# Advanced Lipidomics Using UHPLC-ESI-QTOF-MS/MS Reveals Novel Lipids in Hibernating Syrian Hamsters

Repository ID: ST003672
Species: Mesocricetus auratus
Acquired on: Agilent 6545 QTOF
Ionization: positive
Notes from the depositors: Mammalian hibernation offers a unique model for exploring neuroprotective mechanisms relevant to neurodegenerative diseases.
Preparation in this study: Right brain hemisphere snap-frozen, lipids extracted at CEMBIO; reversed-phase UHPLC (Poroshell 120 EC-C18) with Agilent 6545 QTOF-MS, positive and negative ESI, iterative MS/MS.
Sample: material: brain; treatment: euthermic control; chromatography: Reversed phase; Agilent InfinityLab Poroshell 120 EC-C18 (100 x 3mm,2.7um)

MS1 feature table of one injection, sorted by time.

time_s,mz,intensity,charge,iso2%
48,176.876,2.7e3,-,-
48,320.975,1.8e3,-,-
48,336.949,1.4e3,-,-
48,196.878,1.3e3,-,-
48,107.050,1.2e3,-,-
48,378.215,1.2e3,-,-
48,511.192,9.6e2,-,-
48,485.285,9.1e2,-,-
48,325.107,8.2e2,-,-
48,206.139,7.9e2,-,-
48,106.050,7.8e2,-,-
48,233.078,7.0e2,-,-
49,459.178,4.0e3,1,-
49,475.173,4.0e3,1,-
49,291.145,3.7e3,-,-
49,329.101,3.5e3,-,-
49,241.106,3.3e3,-,-
49,493.183,3.2e3,-,-
49,445.162,3.2e3,1,-
49,349.199,3.1e3,-,-
49,325.187,2.7e3,-,-
49,479.203,2.5e3,-,-
49,447.177,2.3e3,1,-
49,491.168,2.2e3,-,-
49,103.055,2.2e3,-,-
49,463.173,2.1e3,-,-
49,216.159,2.1e3,-,-
49,461.157,2.0e3,-,-
49,298.993,1.9e3,-,-
49,262.083,1.8e3,-,-
49,441.186,1.6e3,-,-
49,427.152,1.6e3,-,-
49,509.178,1.6e3,-,-
49,250.144,1.4e3,-,-
49,277.176,1.4e3,-,-
49,109.076,1.3e3,-,-
49,327.141,1.1e3,-,-
49,260.196,9.1e2,-,-
49,323.171,8.1e2,-,-
50,477.188,5.5e3,1,-
50,461.193,3.8e3,1,-
50,429.167,3.0e3,1,-
50,270.181,2.7e3,-,-
50,457.163,2.2e3,-,-
50,473.158,1.8e3,-,-
50,178.108,1.7e3,-,-
50,353.228,1.6e3,-,-
50,495.197,1.6e3,-,-
50,479.275,1.5e3,-,-
50,383.239,1.4e3,-,-
50,439.173,1.3e3,-,-
50,566.273,1.0e3,-,-
50,176.138,1.0e3,-,-
50,421.163,1.0e3,-,-
50,381.251,9.6e2,-,-
50,495.270,9.3e2,-,-
50,339.194,9.1e2,-,-
50,384.240,9.0e2,-,-
50,590.276,7.2e2,-,-
51,215.139,4.3e3,-,-
51,222.029,3.6e3,-,-
51,431.183,2.7e3,1,-
51,455.204,2.4e3,-,-
51,127.039,1.5e3,-,-
51,403.230,1.2e3,-,-
51,465.259,1.1e3,-,-
51,481.219,9.5e2,-,-
51,105.071,7.7e2,-,-
51,548.263,7.6e2,-,-
51,244.011,7.4e2,-,-
51,513.286,7.1e2,-,-
51,443.272,6.9e2,-,-
52,369.132,3.5e3,-,-
52,203.149,3.0e3,-,-
52,303.192,3.0e3,-,-
52,331.178,2.8e3,-,-
52,271.166,2.5e3,-,-
52,463.208,2.1e3,1,-
52,375.208,1.8e3,-,-
52,174.149,1.7e3,-,-
52,415.189,1.7e3,-,-
52,443.184,1.5e3,-,-
52,413.168,1.5e3,-,-
52,469.183,1.3e3,-,-
52,471.198,1.3e3,-,-
52,359.220,1.2e3,-,-
52,550.277,1.0e3,-,-
52,377.229,9.7e2,-,-
52,325.219,9.7e2,-,-
52,387.142,8.2e2,-,-
52,324.228,8.1e2,-,-
53,439.209,3.5e3,1,-
53,407.184,3.4e3,1,-
53,389.231,3.1e3,-,-
53,391.190,2.8e3,-,-
53,189.134,2.3e3,-,-
53,335.222,2.0e3,-,-
53,370.259,1.8e3,1,-
53,427.280,1.6e3,-,-
53,405.168,1.5e3,-,-
53,451.174,1.2e3,-,-
53,497.286,1.2e3,-,-
53,438.197,1.1e3,-,-
53,225.016,9.5e2,-,-
53,386.254,9.4e2,-,-
53,367.268,8.5e2,-,-
53,249.152,8.1e2,-,-
53,433.196,7.6e2,-,-
54,453.189,4.1e3,1,-
54,161.128,2.7e3,-,-
54,445.199,2.5e3,-,-
54,393.273,1.3e3,-,-
54,459.305,1.3e3,-,-
54,100.112,1.2e3,-,-
54,318.275,1.0e3,-,-
54,315.194,9.6e2,-,-
54,418.278,9.1e2,-,-
54,403.151,8.2e2,-,-
54,410.264,7.8e2,-,-
55,435.178,3.1e3,1,-
55,449.265,1.9e3,-,-
55,231.170,1.9e3,-,-
55,341.209,1.7e3,-,-
55,481.291,1.6e3,1,-
55,433.270,1.5e3,-,-
55,409.269,1.5e3,-,-
55,416.264,1.5e3,-,-
55,417.274,1.5e3,-,-
55,287.208,1.3e3,-,-
55,397.222,1.3e3,-,-
55,451.279,9.7e2,-,-
55,397.179,9.2e2,-,-
55,373.177,9.0e2,-,-
55,353.211,8.8e2,-,-
55,414.248,8.3e2,-,-
55,431.254,8.2e2,-,-
55,387.216,7.8e2,-,-
56,441.295,5.6e3,1,-
56,437.194,4.9e3,-,-
56,365.232,4.1e3,1,-
56,391.246,3.2e3,-,-
56,423.214,2.8e3,1,-
56,206.056,2.7e3,-,-
56,425.264,2.6e3,-,-
56,371.149,2.6e3,-,-
56,405.225,2.1e3,-,-
56,284.196,1.5e3,-,-
56,447.214,1.3e3,-,-
56,463.279,1.3e3,-,-
56,485.358,1.2e3,-,-
56,369.204,1.1e3,-,-
56,389.173,9.9e2,-,-
56,295.225,9.7e2,-,-
56,429.204,9.3e2,-,-
56,400.291,9.1e2,-,-
56,471.269,7.6e2,-,-
56,329.211,7.3e2,-,-
57,457.290,3.8e3,1,-
57,363.216,3.2e3,1,-
57,144.102,3.1e3,-,-
57,473.286,2.3e3,-,-
57,381.227,2.3e3,1,-
57,465.296,2.2e3,-,-
57,333.203,1.7e3,-,-
57,347.222,1.5e3,-,-
57,400.269,1.5e3,-,-
57,379.212,1.4e3,-,-
57,345.206,1.2e3,-,-
57,407.243,1.2e3,-,-
57,254.184,9.8e2,-,-
57,351.194,9.5e2,-,-
57,499.300,8.6e2,-,-
57,401.267,8.3e2,-,-
57,149.100,8.2e2,-,-
58,439.280,5.9e3,1,-
58,419.183,3.8e3,1,-
58,447.285,1.3e3,-,-
58,357.205,1.2e3,-,-
58,465.224,9.5e2,-,-
58,125.000,8.7e2,-,-
58,238.144,8.2e2,-,-
58,399.191,8.1e2,-,-
58,367.188,7.9e2,-,-
58,383.218,7.3e2,-,-
58,444.303,7.0e2,-,-
59,455.275,3.7e3,1,-
59,130.097,2.4e3,-,-
59,443.309,1.6e3,-,-
59,467.311,1.6e3,-,-
59,399.239,1.1e3,-,-
59,393.266,1.0e3,-,-
59,403.206,9.9e2,-,-
59,375.194,9.5e2,-,-
59,371.221,8.9e2,-,-
59,279.119,8.2e2,-,-
59,361.200,7.9e2,-,-
59,501.317,7.4e2,-,-
59,270.145,7.4e2,-,-
60,469.326,1.4e3,-,-
60,375.214,1.2e3,-,-
